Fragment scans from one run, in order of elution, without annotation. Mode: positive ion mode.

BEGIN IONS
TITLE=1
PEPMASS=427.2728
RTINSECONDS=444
150.0214 15
184.0646 12
335.2083 26
347.3176 100
351.2864 25
369.2626 17
380.1576 20
389.3097 13
402.2294 16
407.2995 23
409.2092 14
409.3143 21
410.1664 16
411.3897 12
413.2895 18
425.0920 13
425.2476 18
425.2760 24
END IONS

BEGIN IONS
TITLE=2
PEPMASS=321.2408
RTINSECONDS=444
198.0876 8
235.1192 2
252.8787 7
286.2636 7
303.2715 13
319.1611 14
319.2259 22
319.3050 7
321.2430 100
END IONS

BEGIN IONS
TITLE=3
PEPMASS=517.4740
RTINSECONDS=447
81.0367 3
115.0752 3
123.1165 7
143.0835 2
157.1202 2
194.0657 2
371.2151 2
378.3375 2
380.3445 2
384.1963 2
444.3797 21
445.3868 7
446.3967 5
479.2883 2
515.2616 6
515.4109 3
515.4534 6
517.4744 100
END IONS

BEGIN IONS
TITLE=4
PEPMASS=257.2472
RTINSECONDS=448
93.0769 16
125.0966 13
171.9922 10
215.2039 10
216.8922 14
255.2287 12
257.2510 100
END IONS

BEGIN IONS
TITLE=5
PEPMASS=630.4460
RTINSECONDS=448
101.0934 25
117.0909 100
175.1356 50
179.0479 24
183.1364 29
186.1235 37
233.1761 76
234.1909 24
262.1899 27
291.2152 27
319.1577 39
371.2365 29
397.2625 29
403.7786 26
500.3103 27
566.2084 27
627.2949 40
628.4620 25
END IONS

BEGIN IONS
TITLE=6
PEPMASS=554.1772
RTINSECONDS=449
207.0307 8
209.0285 7
223.0632 46
224.0651 15
225.0426 17
250.9635 6
267.9992 9
281.0542 17
282.0515 9
285.0110 13
297.0782 15
299.0594 12
300.0637 7
355.0685 41
356.0663 11
371.1003 100
372.0984 29
373.0941 20
END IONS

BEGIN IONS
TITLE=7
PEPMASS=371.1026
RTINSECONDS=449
113.0945 14
113.1333 15
120.9931 12
128.0028 13
138.0247 10
191.9799 13
250.9697 24
266.9946 53
281.0541 19
285.0009 21
299.0668 12
301.0523 10
355.0707 100
355.3020 10
356.0683 32
357.0669 19
369.3103 11
371.1004 36
END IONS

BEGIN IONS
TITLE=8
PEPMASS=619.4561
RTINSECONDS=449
117.0900 86
175.1349 100
176.1377 25
195.1519 17
233.1748 58
234.1840 16
249.9949 17
262.1930 29
288.9431 20
291.9330 18
349.2587 24
367.2693 15
407.3328 19
433.1907 17
447.2463 17
510.0562 15
538.4412 17
539.9974 30
END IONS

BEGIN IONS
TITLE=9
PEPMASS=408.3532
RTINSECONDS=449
123.1200 17
124.9957 15
184.0731 100
185.0453 11
237.2213 16
264.2692 55
265.2715 11
316.9441 11
349.3407 14
360.3260 20
367.2300 14
368.1780 12
368.2683 11
368.3879 17
372.1241 11
385.2167 12
399.3459 27
399.3665 20
END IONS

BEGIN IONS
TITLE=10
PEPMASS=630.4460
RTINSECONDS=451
117.0892 100
137.0289 22
179.1033 20
186.1219 24
199.0984 22
233.0380 24
234.1866 22
271.2288 20
277.1759 28
295.1890 27
389.2415 23
440.0168 20
444.8214 22
551.4225 38
567.3643 27
627.0292 19
627.4785 27
628.3273 25
END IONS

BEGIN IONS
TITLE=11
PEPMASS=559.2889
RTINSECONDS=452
97.0998 2
123.1245 2
133.0858 2
186.0899 2
195.0777 3
301.2109 59
302.2165 12
303.2226 8
439.3441 6
458.4082 2
479.3492 3
479.3914 4
518.3080 4
520.3179 3
538.4267 2
543.3797 2
557.3524 3
559.2864 100
END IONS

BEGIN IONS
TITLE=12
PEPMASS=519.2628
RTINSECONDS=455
123.1139 8
164.0728 7
251.0463 8
307.1107 22
363.1681 27
364.1825 8
378.3337 16
416.3863 7
419.2279 18
444.3820 28
446.4017 13
447.3980 8
475.2963 48
476.2986 10
516.3794 5
517.3842 7
517.4714 100
519.2628 88
END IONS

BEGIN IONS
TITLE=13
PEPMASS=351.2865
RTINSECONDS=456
165.0148 45
168.9968 100
179.1728 31
189.1564 20
261.2601 74
271.2480 50
273.1694 65
292.0735 16
298.1108 71
331.2948 79
335.2773 64
349.2249 26
END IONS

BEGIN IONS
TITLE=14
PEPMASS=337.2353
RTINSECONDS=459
123.1113 10
223.0989 9
249.9181 3
253.0982 4
260.0287 7
272.8702 5
275.2684 5
276.1182 11
303.3200 5
316.9661 6
335.2017 6
335.3080 5
337.2366 100
END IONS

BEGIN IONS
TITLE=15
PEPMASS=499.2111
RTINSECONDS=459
187.0205 10
226.0318 5
227.0389 10
228.0438 4
288.0143 14
290.0143 4
304.0113 100
305.0146 16
306.0062 14
313.0142 15
331.0226 14
472.1979 15
473.1973 4
497.2782 12
END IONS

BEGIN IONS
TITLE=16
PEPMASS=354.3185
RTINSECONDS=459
75.0269 15
99.0624 43
101.0607 16
111.0610 15
113.0772 16
117.0710 11
127.1144 14
207.2052 11
221.1940 12
249.1576 13
295.3150 11
311.2661 14
313.2598 12
314.2951 21
331.3014 100
332.3038 19
338.3360 12
354.3221 59
END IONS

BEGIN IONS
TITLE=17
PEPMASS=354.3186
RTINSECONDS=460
75.0341 11
95.0870 10
103.0547 10
113.0787 13
125.1028 12
141.1106 15
149.1006 11
191.1837 12
219.0907 10
240.2002 10
284.2316 15
313.2924 16
314.2892 10
315.2946 12
331.2972 100
332.2958 13
352.2085 12
354.3174 89
END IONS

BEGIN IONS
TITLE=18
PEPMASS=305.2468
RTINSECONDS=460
125.1226 99
165.0955 100
205.2028 85
212.2362 68
262.8394 65
277.0152 51
303.2406 86
END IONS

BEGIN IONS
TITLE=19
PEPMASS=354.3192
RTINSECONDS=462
97.0482 10
113.0777 15
115.0571 8
123.0803 13
128.1125 9
147.0821 10
163.1016 11
176.1219 12
237.1122 10
249.1823 18
295.2803 16
302.2878 13
313.2928 42
314.3023 9
316.3026 12
331.3038 100
332.3034 28
354.3210 55
END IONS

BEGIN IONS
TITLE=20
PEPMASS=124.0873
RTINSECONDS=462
115.9608 6
124.0856 100
END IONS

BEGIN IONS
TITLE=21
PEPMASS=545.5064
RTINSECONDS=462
95.0889 5
101.0743 7
123.1178 15
124.1188 5
140.0133 6
146.0521 5
177.0273 5
329.3132 7
359.2754 8
389.3345 5
406.3791 11
431.1041 5
470.3961 7
472.4155 7
473.4185 6
536.4560 8
543.4930 22
545.5013 100
END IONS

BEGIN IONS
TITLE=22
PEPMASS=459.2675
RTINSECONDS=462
101.0688 5
121.1050 5
135.9199 5
215.0430 9
253.1438 10
291.0800 41
292.0835 14
347.1412 52
348.1477 8
349.1416 6
373.2415 6
403.2022 80
403.2711 6
404.2086 27
416.2801 5
457.2572 8
457.2963 12
459.2652 100
END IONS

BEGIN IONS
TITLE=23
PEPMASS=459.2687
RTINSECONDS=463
151.1434 13
165.1635 13
172.1160 12
184.0755 16
222.1226 17
238.0272 19
291.0776 79
341.2424 19
347.1422 37
348.1501 19
400.3916 13
403.2030 86
403.3340 12
404.2146 24
417.2899 17
456.4117 15
457.3244 22
459.2723 100
END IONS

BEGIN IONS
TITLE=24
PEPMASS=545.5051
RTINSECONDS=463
109.1002 9
123.1147 8
124.1199 7
127.1111 6
165.1681 7
166.0754 9
192.9842 6
271.1780 9
363.2184 6
406.3830 6
430.2873 6
472.4245 24
485.3243 5
528.4640 5
529.3851 13
543.3926 10
543.5074 9
545.5017 100
END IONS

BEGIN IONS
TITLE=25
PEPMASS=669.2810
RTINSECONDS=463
115.0760 4
117.0938 4
202.1119 4
212.0119 7
225.0403 4
240.0495 8
251.0182 4
255.1142 4
268.0441 6
286.0537 46
287.0469 5
385.2592 5
389.3371 4
454.2416 100
455.2429 39
456.2300 7
457.2378 3
622.0411 4
END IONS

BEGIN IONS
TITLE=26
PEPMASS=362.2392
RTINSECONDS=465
185.0572 46
186.0641 3
231.1353 3
243.0980 21
268.2729 5
273.1443 100
274.1464 25
342.3051 4
362.2430 11
END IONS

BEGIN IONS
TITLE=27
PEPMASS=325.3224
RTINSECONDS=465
113.0987 7
124.1183 7
127.1152 18
141.0800 10
159.0989 7
179.1731 9
213.8613 5
227.0883 8
279.1041 8
284.2969 100
285.1397 6
285.2971 17
294.1321 9
304.1111 7
323.2474 10
325.3216 7
END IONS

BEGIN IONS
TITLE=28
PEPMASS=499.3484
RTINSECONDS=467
117.0908 16
184.0795 21
211.1112 24
212.1118 24
213.1322 37
217.0083 16
223.0961 16
259.1347 100
267.2672 19
275.1260 26
297.2239 16
315.1455 21
381.2997 22
441.2815 21
497.2787 81
497.3253 29
497.3582 26
499.3447 96
END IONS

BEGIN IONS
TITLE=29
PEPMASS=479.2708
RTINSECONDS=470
109.1024 8
191.9667 6
209.0318 8
251.2405 11
261.1298 9
271.9866 6
295.1497 5
307.9810 6
311.0176 10
329.0312 5
347.0194 6
363.1708 10
391.2630 6
398.9894 8
402.3164 7
476.2946 6
477.3892 12
479.2659 100
END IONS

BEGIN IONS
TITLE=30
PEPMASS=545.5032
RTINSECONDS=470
97.1037 5
120.9932 2
165.1625 5
167.1802 3
183.1747 3
184.1742 2
194.1178 2
255.1888 3
305.2500 3
320.2462 3
356.0005 3
412.3835 2
472.4155 16
473.4121 6
529.3873 34
530.4049 6
543.4758 2
545.5031 100
END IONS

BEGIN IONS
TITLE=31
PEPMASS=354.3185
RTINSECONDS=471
99.0735 17
99.1135 17
101.0796 12
111.1182 15
117.0746 14
123.1162 21
139.1444 18
154.1099 17
177.0899 12
239.1819 17
249.1889 36
313.2811 29
313.9050 17
315.2697 16
331.3030 100
332.3168 19
335.2889 15
354.3144 97
END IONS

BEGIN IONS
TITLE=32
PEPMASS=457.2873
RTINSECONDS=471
120.9950 37
141.0005 37
142.0278 33
178.0285 36
241.1003 43
263.2299 32
329.1824 43
344.0926 33
345.1610 67
353.2777 40
391.3136 34
402.2292 43
403.2357 42
440.3613 38
442.2801 30
455.2849 100
455.3441 56
457.2884 94
END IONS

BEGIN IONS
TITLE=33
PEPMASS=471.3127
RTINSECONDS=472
109.0960 4
120.9725 3
127.0790 4
200.0938 3
207.1765 3
223.1744 4
250.9884 4
251.0518 3
267.1458 3
305.2480 3
357.2355 4
361.1624 4
380.3622 3
417.2173 4
453.3530 5
469.2915 15
469.3457 10
471.3116 100
END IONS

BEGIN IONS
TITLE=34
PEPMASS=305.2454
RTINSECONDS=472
85.0667 19
123.1139 17
123.1329 15
129.0839 21
149.1346 21
162.9064 14
163.1474 12
193.1876 23
199.1496 19
221.0988 27
262.8285 10
264.0450 14
265.2141 100
266.2108 12
269.2118 4
303.2640 19
305.2478 63
END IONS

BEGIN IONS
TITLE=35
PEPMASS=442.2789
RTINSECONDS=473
117.0898 17
118.9745 16
137.0382 17
141.1275 19
255.1588 19
256.9862 26
265.2894 30
276.0973 24
283.2339 17
284.8145 15
342.3039 15
362.3245 17
372.2294 19
397.3333 17
399.2904 18
440.2915 19
440.3344 16
442.2814 100
END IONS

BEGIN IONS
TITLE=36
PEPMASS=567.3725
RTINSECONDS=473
101.0575 4
139.1158 7
171.0612 3
277.1773 57
278.1768 6
279.1904 15
295.2107 4
310.3179 4
311.1730 4
313.1763 3
327.1576 26
328.1607 9
329.1534 7
329.1789 13
366.2622 5
551.4398 7
564.4337 3
567.3697 100
END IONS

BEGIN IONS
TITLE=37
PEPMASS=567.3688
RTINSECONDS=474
113.0589 5
125.1402 4
155.1114 5
277.1762 75
278.1764 13
279.1980 7
326.1521 7
327.1581 42
328.1607 6
328.1754 6
329.1749 31
371.7274 4
384.3142 4
505.4214 4
512.4398 5
525.3134 7
526.3129 9
567.3690 100
END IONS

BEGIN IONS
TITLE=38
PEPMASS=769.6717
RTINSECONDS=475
178.9977 22
180.9760 6
194.9948 15
195.9918 5
196.9943 4
197.0158 4
198.0107 5
210.9905 9
213.0081 8
214.0038 5
229.0035 7
233.1722 6
267.0854 7
365.3073 3
417.2627 4
435.2726 6
766.8250 5
769.6703 100
END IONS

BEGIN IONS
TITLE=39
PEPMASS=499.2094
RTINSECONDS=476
187.0210 16
227.0403 4
241.1198 4
256.0134 4
286.0130 4
288.0139 13
299.2602 4
304.0089 100
305.0146 19
306.0053 4
306.0450 5
313.0111 10
327.2533 4
331.0220 12
472.1996 5
496.2474 4
497.3266 6
499.2054 7
END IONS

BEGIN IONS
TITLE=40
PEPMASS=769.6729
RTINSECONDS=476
164.9835 12
165.9884 8
178.9983 19
180.0027 6
180.9764 6
194.9950 10
196.9748 4
197.0110 12
212.9815 4
213.0099 12
228.9937 7
236.8863 4
247.0264 5
281.1035 5
615.3731 4
766.8143 6
767.6842 4
769.6718 100
END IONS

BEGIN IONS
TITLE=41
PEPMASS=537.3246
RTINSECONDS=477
141.1296 8
158.0897 7
165.1165 6
173.1172 8
207.0677 6
209.0135 7
269.2266 7
285.0665 7
285.1311 8
322.0949 7
340.2827 6
350.0881 8
370.1034 6
453.4030 7
497.2761 6
516.9918 6
535.3574 9
537.3266 100
END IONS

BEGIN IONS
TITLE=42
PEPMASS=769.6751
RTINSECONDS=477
164.9870 20
176.1342 4
179.0014 36
180.9963 8
194.9968 16
197.0126 6
199.0087 4
213.0035 4
229.0030 7
247.0023 3
249.0706 3
251.0809 5
267.0889 8
281.1061 4
417.2672 5
435.2828 7
766.4888 4
769.6732 100
END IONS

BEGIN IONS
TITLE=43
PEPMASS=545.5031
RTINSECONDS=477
97.1033 8
99.0841 5
104.9991 5
123.1180 17
177.0866 6
183.1723 5
207.0947 6
255.1972 11
269.2440 6
346.2146 5
390.3836 6
407.3781 7
472.4142 11
473.4215 12
474.4281 15
530.4008 5
543.5127 6
545.5006 100
END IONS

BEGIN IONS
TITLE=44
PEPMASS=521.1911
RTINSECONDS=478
97.0996 36
121.0971 43
125.0991 37
149.1324 35
215.1390 29
223.0640 31
225.1441 29
366.3358 40
393.2905 34
446.3941 34
447.2824 29
503.4597 38
503.4885 34
506.4977 29
519.3067 52
519.3390 45
519.4811 31
521.1878 100
END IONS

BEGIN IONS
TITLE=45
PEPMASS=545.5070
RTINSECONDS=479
97.1027 6
104.9985 14
111.1190 7
123.1156 20
163.0737 6
167.0681 7
171.0459 6
181.1580 6
183.1766 45
211.0313 6
321.2365 6
470.3199 6
472.4108 25
472.4579 6
473.4143 18
529.3903 70
530.3920 18
545.5010 100
END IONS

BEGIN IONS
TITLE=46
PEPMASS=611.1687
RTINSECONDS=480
207.0315 7
223.0644 33
224.0646 9
225.0477 9
266.9992 26
281.0495 14
285.0056 17
299.0648 10
341.0175 7
355.0685 48
356.0750 22
359.0309 11
371.1019 100
372.1034 27
373.0958 10
429.0963 8
445.1224 10
446.1135 7
END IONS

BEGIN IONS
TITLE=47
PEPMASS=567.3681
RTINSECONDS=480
99.1159 5
120.9989 5
168.1862 6
211.0258 7
213.0310 6
215.1806 5
237.1109 5
257.2115 10
277.1761 71
278.1820 7
313.2105 5
327.1640 27
329.1809 9
371.2974 6
523.3741 5
545.3837 5
565.3384 5
567.3688 100
END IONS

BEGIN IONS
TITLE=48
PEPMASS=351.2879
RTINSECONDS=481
163.1505 15
203.1989 21
332.2285 15
335.0068 15
336.2173 17
349.3066 23
351.2919 100
END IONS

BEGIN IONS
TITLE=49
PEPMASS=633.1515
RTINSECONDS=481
93.0702 5
109.0744 7
201.0405 6
224.0528 8
225.0667 5
246.1000 8
277.2299 9
293.2027 5
297.0847 5
298.0870 6
359.2963 6
371.1004 5
375.1028 6
433.3151 8
467.3443 6
473.3613 6
631.3793 7
633.1541 100
END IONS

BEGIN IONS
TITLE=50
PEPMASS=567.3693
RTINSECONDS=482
182.1558 36
194.0252 54
216.0515 53
277.1821 77
279.1923 79
307.1440 31
310.2601 39
310.3092 36
313.1787 57
337.2448 34
381.2234 32
431.3321 39
489.1586 36
529.3691 31
549.5464 32
565.4219 35
565.5671 35
567.3625 100
END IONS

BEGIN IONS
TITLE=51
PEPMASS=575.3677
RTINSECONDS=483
197.0389 3
291.0769 9
347.1396 9
357.2972 3
403.2014 34
404.2036 8
459.2664 18
460.2685 7
515.3260 45
516.3360 18
529.3469 6
530.4279 4
537.3102 100
538.3110 9
538.3355 9
561.3650 3
573.4241 5
573.5411 9
END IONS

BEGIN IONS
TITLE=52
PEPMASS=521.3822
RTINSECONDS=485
111.1144 4
165.1700 4
195.1020 5
218.1575 4
281.1151 4
295.0043 5
312.1697 6
321.2441 10
322.2377 6
471.1248 4
482.3006 5
484.1591 4
499.5492 5
501.3098 4
519.3102 4
519.3663 4
519.4068 7
521.3817 100
END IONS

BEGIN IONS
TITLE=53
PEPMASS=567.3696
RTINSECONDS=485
179.1746 11
250.2600 10
267.2684 100
268.2657 9
277.1773 63
278.1868 12
279.1960 14
285.2806 60
313.1794 10
326.3037 13
327.1559 35
328.1680 18
329.1779 10
380.2181 11
564.3510 9
565.3073 87
565.3735 13
567.3702 88
END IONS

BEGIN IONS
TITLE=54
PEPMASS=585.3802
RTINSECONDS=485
221.1642 2
233.1017 3
262.0550 3
311.1637 3
312.1763 5
315.1847 3
333.1411 3
345.1739 3
389.1891 4
455.2367 7
543.3250 4
582.4330 3
583.3658 81
585.3778 100
END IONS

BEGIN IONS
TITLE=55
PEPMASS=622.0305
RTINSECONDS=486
186.9658 3
227.9259 3
249.0396 1
252.9255 2
270.9198 2
289.9415 2
290.9304 3
350.9499 2
353.9551 1
393.9694 2
455.9865 2
476.0017 3
477.9916 4
540.0056 8
558.0229 3
619.4475 3
619.5462 32
622.0267 100
END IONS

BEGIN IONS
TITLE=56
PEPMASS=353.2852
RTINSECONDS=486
81.0683 13
91.0574 12
97.1034 12
99.0838 12
111.1170 28
130.0793 12
131.0901 15
141.1650 10
147.0872 11
167.1153 14
237.2220 10
292.1439 10
293.1427 14
317.2961 15
331.3022 46
332.3045 24
351.3231 10
353.2811 100
END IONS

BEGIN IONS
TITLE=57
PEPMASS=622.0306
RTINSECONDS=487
117.0932 4
151.0935 4
175.1329 4
191.0887 3
262.2603 3
311.9477 6
349.9824 5
350.9394 4
352.9408 5
361.2348 3
411.9846 4
456.0625 6
476.9953 4
477.9809 4
540.0032 10
556.3688 4
619.4460 6
622.0254 100
END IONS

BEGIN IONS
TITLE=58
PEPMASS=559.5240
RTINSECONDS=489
95.0825 6
120.9918 6
123.1132 5
127.0670 5
153.1205 7
183.1753 25
193.0159 8
195.1339 6
217.0497 7
229.1376 5
243.1618 6
272.1629 6
433.3574 6
486.4446 18
487.4258 15
488.4590 6
517.3446 6
559.5170 100
END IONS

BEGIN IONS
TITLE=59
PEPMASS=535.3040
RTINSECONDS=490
123.1139 76
183.0598 60
185.1834 71
229.1863 65
244.0041 63
257.1995 76
282.2805 57
312.1732 54
326.9866 62
329.1755 53
364.1657 53
393.3502 71
471.3424 54
503.8575 60
514.4035 58
532.3310 65
533.3672 100
533.4276 65
END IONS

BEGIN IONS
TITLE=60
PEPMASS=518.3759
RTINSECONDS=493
249.0667 16
305.1291 30
306.1328 9
361.1923 71
362.1966 11
363.1992 7
417.2534 31
418.2603 9
473.3168 100
474.3201 36
518.3752 38
END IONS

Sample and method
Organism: Homo sapiens
Acquired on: maXis
Dentition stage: Mixed
Method: C18 reverse phase, ESI positive, maXis
Clinical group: severe dental caries
Extract: methanol-water (4:1)
Material: saliva
Study: Children Saliva
Repository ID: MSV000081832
